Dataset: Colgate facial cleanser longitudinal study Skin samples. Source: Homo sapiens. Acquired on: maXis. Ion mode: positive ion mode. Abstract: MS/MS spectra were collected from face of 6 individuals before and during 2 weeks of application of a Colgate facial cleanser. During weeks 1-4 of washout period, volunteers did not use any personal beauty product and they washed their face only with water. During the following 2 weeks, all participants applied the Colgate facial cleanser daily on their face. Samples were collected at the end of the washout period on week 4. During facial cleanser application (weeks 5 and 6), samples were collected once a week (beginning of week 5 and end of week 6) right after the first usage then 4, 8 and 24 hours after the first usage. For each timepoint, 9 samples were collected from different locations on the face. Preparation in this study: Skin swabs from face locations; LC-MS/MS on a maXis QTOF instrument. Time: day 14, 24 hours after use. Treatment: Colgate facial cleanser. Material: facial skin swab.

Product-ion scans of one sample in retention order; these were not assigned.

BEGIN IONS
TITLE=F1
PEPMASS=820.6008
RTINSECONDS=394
89.061 12
107.088 5
112.121 5
131.082 5
133.080 15
175.110 5
177.114 10
221.130 6
257.242 5
265.172 8
369.290 7
371.225 5
376.225 7
461.382 6
596.106 5
759.555 6
760.551 12
820.604 100
END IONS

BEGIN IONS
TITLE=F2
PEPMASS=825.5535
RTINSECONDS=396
97.099 4
125.095 4
183.070 5
275.172 5
287.992 4
309.196 4
326.264 5
344.079 4
364.366 6
427.211 17
443.168 7
444.209 5
746.547 5
747.566 5
822.003 5
823.030 4
823.406 4
825.551 100
END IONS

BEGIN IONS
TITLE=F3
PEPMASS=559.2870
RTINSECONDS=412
89.060 11
133.089 20
137.060 3
177.115 24
221.142 4
258.074 3
283.183 27
283.272 5
284.182 5
285.277 13
329.306 5
389.254 4
439.342 8
441.359 3
479.402 100
480.400 22
481.408 6
557.380 6
END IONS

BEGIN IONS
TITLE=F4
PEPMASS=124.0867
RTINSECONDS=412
105.951 4
124.086 100
END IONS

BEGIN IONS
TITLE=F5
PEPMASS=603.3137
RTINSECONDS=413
177.112 2
195.056 1
237.068 1
239.087 1
265.097 1
283.103 1
287.158 1
327.191 1
435.304 1
479.320 1
483.361 9
484.370 1
499.354 1
523.353 1
523.414 5
524.414 1
526.420 1
603.310 100
END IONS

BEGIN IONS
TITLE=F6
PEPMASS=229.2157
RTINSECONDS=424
111.113 98
140.129 29
173.152 100
175.146 60
191.180 74
END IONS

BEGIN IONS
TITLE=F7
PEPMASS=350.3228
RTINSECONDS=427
133.089 11
151.096 26
215.177 8
232.886 9
253.065 7
289.285 16
290.278 6
313.281 7
323.163 7
331.982 5
333.303 100
334.307 9
335.316 12
338.703 5
END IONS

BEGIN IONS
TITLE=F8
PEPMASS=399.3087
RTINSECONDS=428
107.070 78
108.075 15
109.083 7
163.151 5
181.124 7
187.031 15
191.179 6
199.174 7
242.071 5
251.177 6
296.292 11
297.312 6
311.303 6
317.312 11
340.342 5
381.313 6
397.228 8
399.312 100
END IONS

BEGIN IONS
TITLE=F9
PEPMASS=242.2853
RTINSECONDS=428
103.067 49
111.079 67
150.133 42
225.185 100
240.763 38
END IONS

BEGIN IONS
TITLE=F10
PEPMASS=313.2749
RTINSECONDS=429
97.099 20
149.139 32
219.209 58
237.219 21
250.240 26
253.249 30
255.166 22
255.227 23
270.264 27
277.217 22
277.254 6
294.224 8
296.313 16
297.142 26
297.288 38
311.253 25
313.277 100
END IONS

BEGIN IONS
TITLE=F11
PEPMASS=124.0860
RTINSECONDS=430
123.078 9
123.963 45
124.088 100
END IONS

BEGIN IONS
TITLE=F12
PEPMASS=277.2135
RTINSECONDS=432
120.043 18
138.051 38
143.817 6
205.098 13
277.217 100
END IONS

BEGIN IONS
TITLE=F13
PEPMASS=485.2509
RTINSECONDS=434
89.061 2
133.086 2
142.939 1
177.116 1
195.125 9
196.126 2
405.302 2
405.360 33
406.359 6
485.253 100
END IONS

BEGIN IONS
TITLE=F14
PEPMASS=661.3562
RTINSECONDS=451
133.084 2
201.105 1
239.090 2
265.106 1
283.120 1
309.125 1
371.235 1
372.228 1
541.411 8
542.416 3
569.332 1
581.409 2
581.467 11
582.418 1
582.467 5
583.478 1
659.401 4
661.361 100
END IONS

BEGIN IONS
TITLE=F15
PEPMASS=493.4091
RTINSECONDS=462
89.060 29
125.136 6
133.086 73
161.111 7
177.110 53
195.124 9
211.235 13
221.138 10
239.148 14
255.266 8
283.170 100
283.260 33
284.176 27
299.293 30
300.290 6
343.320 16
344.319 5
405.347 9
END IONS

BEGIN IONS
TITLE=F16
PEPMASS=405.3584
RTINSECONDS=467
89.057 21
109.104 8
133.084 32
177.110 26
191.180 8
195.125 100
218.134 5
223.123 8
300.298 5
328.255 7
334.288 5
343.328 12
370.342 7
403.239 5
403.285 7
403.319 9
405.361 79
END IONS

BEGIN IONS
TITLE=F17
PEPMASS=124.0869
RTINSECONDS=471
123.081 5
123.965 15
124.032 6
124.087 100
END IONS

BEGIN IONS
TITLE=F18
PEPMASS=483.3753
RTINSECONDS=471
85.028 2
97.099 2
101.087 2
127.075 2
135.086 2
137.061 3
139.146 3
144.101 3
165.069 2
171.107 2
218.120 2
227.125 2
436.356 2
448.319 2
463.413 2
481.363 19
481.422 2
483.376 100
END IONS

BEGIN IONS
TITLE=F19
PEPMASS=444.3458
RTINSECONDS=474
123.119 7
145.100 6
170.116 7
175.146 8
185.135 7
193.124 6
213.169 8
242.225 7
259.232 7
269.226 8
358.334 7
370.306 6
371.307 6
425.365 7
426.337 8
429.333 7
442.354 17
444.342 100
END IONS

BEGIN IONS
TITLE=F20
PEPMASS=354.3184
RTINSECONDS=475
101.071 18
167.150 20
187.146 12
195.059 19
222.051 16
234.038 10
234.236 23
253.253 15
273.252 9
282.243 14
282.946 5
305.669 5
310.308 19
312.144 12
331.298 100
332.306 19
351.323 16
354.321 80
END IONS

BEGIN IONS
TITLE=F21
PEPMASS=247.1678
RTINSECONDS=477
124.090 100
125.092 14
148.089 11
166.121 14
189.108 12
206.048 18
206.137 13
220.918 5
229.096 9
247.171 58
END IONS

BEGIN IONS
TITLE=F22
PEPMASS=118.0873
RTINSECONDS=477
117.020 15
118.088 100
END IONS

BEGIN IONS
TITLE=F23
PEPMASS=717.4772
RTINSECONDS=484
311.292 1
312.300 1
313.292 1
333.194 1
343.181 1
363.167 1
393.205 1
407.184 1
433.203 1
451.211 3
452.207 1
599.440 1
659.468 9
660.472 4
661.481 1
715.454 1
715.487 1
717.476 100
END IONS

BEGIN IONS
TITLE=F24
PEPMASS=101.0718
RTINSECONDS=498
100.947 11
101.070 100
101.307 3
END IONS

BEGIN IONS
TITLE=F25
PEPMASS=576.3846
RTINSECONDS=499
117.091 7
121.064 4
166.094 4
169.206 4
177.109 11
254.144 5
333.190 4
387.358 4
413.343 3
439.251 4
469.353 6
525.287 4
559.405 4
565.405 5
566.406 6
569.306 5
573.902 9
576.385 100
END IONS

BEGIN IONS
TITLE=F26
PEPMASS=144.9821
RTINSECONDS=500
103.954 11
121.966 82
122.969 3
131.961 5
144.981 100
END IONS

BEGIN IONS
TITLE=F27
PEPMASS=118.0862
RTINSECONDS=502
118.087 100
118.127 20
118.259 3
END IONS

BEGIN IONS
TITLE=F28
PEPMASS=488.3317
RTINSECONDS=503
89.057 26
133.086 30
151.104 19
155.103 16
167.099 21
177.112 22
189.088 14
201.146 21
221.140 22
229.195 17
233.110 21
235.125 29
267.261 15
316.155 17
393.213 16
485.855 16
486.339 16
488.335 100
END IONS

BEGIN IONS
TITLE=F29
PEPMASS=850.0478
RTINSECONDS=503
175.992 9
179.091 8
199.119 7
232.932 6
245.936 6
248.916 11
279.243 6
288.002 6
297.129 6
389.974 6
431.955 8
543.970 8
563.977 8
675.995 21
808.005 100
808.998 20
847.587 10
850.047 44
END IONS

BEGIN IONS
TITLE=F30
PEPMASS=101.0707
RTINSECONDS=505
100.076 37
100.114 24
101.070 100
END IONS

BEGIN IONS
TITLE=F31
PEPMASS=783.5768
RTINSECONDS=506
393.295 100
394.300 25
395.310 5
413.265 52
414.269 11
END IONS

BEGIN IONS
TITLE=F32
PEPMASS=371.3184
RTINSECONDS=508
96.090 20
101.062 30
115.076 14
129.057 66
147.066 100
228.025 13
241.175 24
259.192 54
268.270 33
281.062 11
283.266 12
324.335 9
333.294 12
353.315 17
369.200 14
369.232 11
369.263 10
369.313 58
END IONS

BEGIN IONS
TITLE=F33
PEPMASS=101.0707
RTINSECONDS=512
85.065 19
101.069 100
END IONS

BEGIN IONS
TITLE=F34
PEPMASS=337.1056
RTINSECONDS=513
109.096 52
137.131 87
141.960 18
161.054 63
177.162 73
184.178 50
226.218 88
265.255 42
291.198 52
301.187 67
309.338 50
318.173 43
321.317 100
END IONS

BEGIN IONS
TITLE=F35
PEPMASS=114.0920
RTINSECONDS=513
113.073 22
114.090 100
END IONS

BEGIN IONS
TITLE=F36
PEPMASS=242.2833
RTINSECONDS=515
107.084 6
165.097 5
216.165 5
225.111 7
242.287 100
END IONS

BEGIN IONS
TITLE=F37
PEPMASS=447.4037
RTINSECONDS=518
97.063 30
107.081 24
117.093 58
119.108 27
127.151 58
133.084 23
173.074 25
181.096 25
185.141 28
195.122 69
197.229 66
230.182 23
255.275 30
256.271 54
313.311 100
314.316 39
445.251 28
445.331 45
END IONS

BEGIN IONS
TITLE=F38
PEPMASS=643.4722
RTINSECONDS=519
87.042 9
95.084 4
98.987 4
121.097 4
142.969 4
159.075 4
175.136 3
185.127 3
199.131 4
219.129 4
225.173 4
227.196 3
303.202 5
393.242 4
457.350 6
640.409 4
641.470 6
643.475 100
END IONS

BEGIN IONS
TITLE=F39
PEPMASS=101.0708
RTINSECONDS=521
100.075 19
100.110 5
100.951 16
101.071 100
END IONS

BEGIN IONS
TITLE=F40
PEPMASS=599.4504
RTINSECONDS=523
96.094 10
115.108 6
117.091 7
173.155 10
183.168 7
227.204 13
233.186 9
235.141 8
299.149 7
317.159 9
437.367 6
485.325 8
485.359 7
513.973 7
579.399 6
580.527 9
597.408 11
599.443 100
END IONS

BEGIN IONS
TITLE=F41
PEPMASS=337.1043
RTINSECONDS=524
101.063 14
119.083 13
123.115 8
180.186 11
195.190 14
227.212 7
261.260 5
293.169 11
299.318 11
319.227 4
322.310 4
337.105 100
END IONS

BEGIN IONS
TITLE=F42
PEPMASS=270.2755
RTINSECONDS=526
193.124 10
223.123 8
229.163 7
235.214 9
252.199 7
253.220 4
270.278 100
END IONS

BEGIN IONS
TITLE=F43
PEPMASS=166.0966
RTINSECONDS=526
124.086 39
166.099 100
END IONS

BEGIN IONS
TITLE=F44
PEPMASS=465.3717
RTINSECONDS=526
99.044 14
101.094 16
142.084 15
163.114 12
203.180 16
207.132 11
221.148 10
221.195 14
231.159 12
239.236 8
301.056 21
332.177 12
337.193 12
341.209 14
390.337 9
406.213 8
463.260 11
465.378 100
END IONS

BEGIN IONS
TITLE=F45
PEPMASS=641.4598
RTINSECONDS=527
115.077 16
157.125 26
166.100 15
175.128 13
197.078 11
227.196 14
237.184 15
257.242 12
277.186 12
289.088 13
291.220 12
327.253 11
411.362 14
501.398 13
625.462 11
639.429 15
639.472 20
641.463 100
END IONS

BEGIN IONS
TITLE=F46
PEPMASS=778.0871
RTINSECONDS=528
117.093 10
175.133 14
184.082 7
203.130 7
225.940 10
233.176 12
292.234 8
385.288 7
409.953 7
438.264 7
449.952 9
561.978 18
693.993 100
694.992 20
736.046 38
775.548 8
775.594 11
778.093 18
END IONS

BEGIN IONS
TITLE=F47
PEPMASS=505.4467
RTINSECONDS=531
104.072 16
113.128 11
117.093 17
124.086 11
141.166 35
155.180 14
171.141 11
176.132 11
197.227 100
255.269 77
271.251 16
291.212 19
313.312 89
399.247 13
445.388 14
503.289 26
503.368 11
505.454 52
END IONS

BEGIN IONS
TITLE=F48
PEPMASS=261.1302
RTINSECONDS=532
184.142 11
190.118 15
200.198 18
203.090 4
245.150 19
261.130 100
END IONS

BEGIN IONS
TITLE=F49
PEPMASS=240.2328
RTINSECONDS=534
109.105 10
126.127 4
186.781 3
197.099 7
200.207 14
221.163 5
240.235 100
END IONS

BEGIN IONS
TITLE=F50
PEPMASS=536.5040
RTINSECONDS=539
83.087 21
109.098 17
157.113 20
165.177 30
175.142 26
209.148 23
239.124 27
239.243 17
257.135 17
264.276 19
280.259 72
282.287 17
285.719 21
290.152 17
298.281 42
365.171 20
473.432 24
536.509 100
END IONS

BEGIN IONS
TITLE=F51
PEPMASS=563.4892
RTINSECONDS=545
107.087 61
117.091 75
119.104 37
135.108 45
175.131 67
197.228 39
199.189 36
233.183 59
255.236 76
255.268 95
256.236 41
269.244 34
313.310 96
330.314 39
371.346 43
561.331 48
561.391 34
563.481 100
END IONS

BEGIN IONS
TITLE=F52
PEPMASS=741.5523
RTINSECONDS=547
117.089 23
239.091 16
282.053 20
282.248 18
285.013 16
299.063 100
300.063 25
301.058 31
355.077 26
359.029 44
360.033 18
367.292 16
429.083 33
503.098 61
504.105 40
505.102 26
737.581 25
739.573 17
END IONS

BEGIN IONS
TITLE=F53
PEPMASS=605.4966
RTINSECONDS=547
96.090 6
105.072 5
109.102 7
127.071 6
161.110 8
171.136 23
172.146 5
185.150 5
199.170 26
201.186 5
211.131 6
233.174 6
255.233 100
256.244 15
270.251 4
333.243 6
401.250 6
561.341 6
END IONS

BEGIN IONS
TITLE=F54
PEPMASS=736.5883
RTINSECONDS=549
144.139 9
149.130 13
175.128 9
223.074 10
247.161 12
277.140 9
281.249 100
282.246 10
323.291 9
328.090 10
371.249 9
433.256 10
433.288 11
584.461 12
631.415 9
696.006 9
719.590 11
734.591 9
END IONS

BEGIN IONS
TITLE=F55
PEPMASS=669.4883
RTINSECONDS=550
99.040 5
103.074 6
177.113 5
197.223 7
203.126 6
215.164 7
227.121 8
275.933 5
291.205 5
295.264 5
302.193 6
350.268 5
385.164 5
396.226 7
497.285 7
649.499 6
667.564 7
669.488 100
END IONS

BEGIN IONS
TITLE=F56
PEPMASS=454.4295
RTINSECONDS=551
107.083 5
200.203 6
203.138 6
226.213 100
227.214 25
228.229 5
229.230 7
231.215 5
233.170 5
237.117 6
244.229 53
245.229 15
254.247 44
255.247 6
272.258 24
327.237 4
377.304 7
452.478 40
END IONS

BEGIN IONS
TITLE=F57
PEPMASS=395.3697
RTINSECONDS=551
93.069 61
125.136 95
159.117 63
161.132 52
193.200 71
213.156 64
217.196 44
234.131 57
240.210 100
255.208 86
297.273 95
328.303 76
331.201 69
334.305 77
353.316 46
359.268 64
379.254 54
379.322 51
END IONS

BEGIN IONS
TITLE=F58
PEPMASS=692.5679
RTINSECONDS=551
115.074 13
117.087 15
125.093 15
157.112 13
202.190 13
219.191 14
237.230 24
281.247 100
282.252 26
283.259 16
327.196 14
344.241 15
349.260 16
361.223 14
417.248 26
631.508 14
632.502 14
690.523 16
END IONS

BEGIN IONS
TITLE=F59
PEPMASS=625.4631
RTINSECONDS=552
95.090 5
96.080 5
223.151 3
231.175 4
247.929 4
248.972 5
255.263 5
256.274 3
257.191 4
313.306 3
342.214 5
413.999 3
478.993 3
555.218 4
622.023 8
622.438 5
623.035 8
625.464 100
END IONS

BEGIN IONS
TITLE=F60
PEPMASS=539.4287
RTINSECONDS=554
87.044 6
124.082 6
145.091 5
197.132 6
249.135 6
250.251 7
252.154 7
286.268 6
299.300 7
304.283 7
366.166 8
479.377 5
481.301 5
519.398 7
522.487 11
523.450 7
537.243 12
539.425 100
END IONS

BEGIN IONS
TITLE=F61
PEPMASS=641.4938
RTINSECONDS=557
95.082 6
139.149 5
162.905 4
207.140 4
227.198 5
233.178 5
237.149 6
265.168 5
269.257 5
277.177 9
295.204 6
296.197 10
303.086 4
313.310 5
354.231 4
411.362 10
622.562 5
641.497 100
END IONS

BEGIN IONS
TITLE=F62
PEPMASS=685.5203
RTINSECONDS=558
117.090 84
173.110 29
176.140 34
197.227 29
204.154 32
249.152 35
262.264 45
270.255 33
272.198 31
281.269 34
307.275 39
349.269 37
397.376 33
597.954 100
598.970 30
599.952 63
639.984 34
641.997 36
END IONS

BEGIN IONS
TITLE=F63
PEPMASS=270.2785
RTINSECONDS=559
210.118 10
270.276 100
END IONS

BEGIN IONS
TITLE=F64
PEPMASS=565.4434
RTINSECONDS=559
95.047 5
111.115 5
117.092 14
173.156 10
175.134 11
197.192 7
262.244 5
282.244 6
282.281 6
291.221 5
296.304 6
309.332 11
310.304 10
313.291 6
375.238 6
417.286 5
563.418 6
565.443 100
END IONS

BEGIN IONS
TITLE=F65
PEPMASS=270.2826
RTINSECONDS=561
133.087 9
139.077 10
212.074 4
251.205 2
254.244 7
270.280 100
END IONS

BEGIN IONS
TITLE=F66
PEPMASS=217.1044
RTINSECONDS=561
95.083 14
144.536 5
217.102 100
END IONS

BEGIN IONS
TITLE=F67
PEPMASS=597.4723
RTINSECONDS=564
176.127 6
231.201 9
233.180 6
246.200 5
253.137 6
265.113 5
266.248 5
291.211 5
299.078 6
301.177 7
313.264 6
327.196 7
421.398 5
511.349 5
578.585 8
581.500 6
595.541 7
597.467 100
END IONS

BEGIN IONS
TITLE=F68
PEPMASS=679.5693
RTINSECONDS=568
115.109 33
117.088 38
173.123 19
173.152 56
174.164 17
175.134 41
191.137 18
197.224 20
232.196 22
233.177 17
255.270 57
283.260 27
309.227 19
313.312 100
407.303 25
597.943 25
677.402 23
679.577 24
END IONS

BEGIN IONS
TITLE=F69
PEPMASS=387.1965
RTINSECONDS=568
109.100 35
167.056 33
181.090 39
185.126 54
235.130 51
270.219 60
283.146 41
305.248 16
309.208 48
339.344 33
341.192 48
342.180 36
345.067 27
369.183 48
377.789 9
385.227 52
385.257 36
385.306 100
END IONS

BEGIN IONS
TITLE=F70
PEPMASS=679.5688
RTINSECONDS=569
100.114 11
115.083 13
117.088 23
173.151 17
175.135 33
199.164 14
221.150 12
227.201 55
233.176 28
251.185 11
255.266 30
283.264 100
313.310 43
371.349 23
465.932 12
597.949 28
677.413 11
679.577 14
END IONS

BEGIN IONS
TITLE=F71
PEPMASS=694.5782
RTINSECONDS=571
87.046 4
101.078 5
102.096 3
133.088 4
175.141 4
199.168 9
227.204 24
228.212 5
283.263 100
284.263 18
294.210 4
331.207 3
334.244 5
372.254 4
692.466 6
692.571 5
694.575 58
END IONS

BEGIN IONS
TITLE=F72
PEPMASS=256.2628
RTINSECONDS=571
179.106 26
183.167 8
191.177 24
197.090 5
197.146 24
214.994 43
219.096 26
239.151 32
256.260 100
END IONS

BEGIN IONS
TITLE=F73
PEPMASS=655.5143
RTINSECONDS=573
87.048 2
109.080 3
175.137 3
183.064 2
199.168 3
239.174 2
262.201 2
267.123 2
271.147 2
280.182 2
282.241 2
283.262 2
313.258 2
336.336 2
399.307 2
533.457 2
634.584 3
655.512 100
END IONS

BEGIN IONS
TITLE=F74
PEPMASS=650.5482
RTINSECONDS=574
99.082 4
171.138 5
179.102 8
199.163 7
200.167 4
211.240 5
227.195 32
228.196 10
233.170 4
245.204 6
255.244 5
283.260 100
284.261 16
285.271 5
329.290 4
633.529 9
648.433 6
650.549 54
END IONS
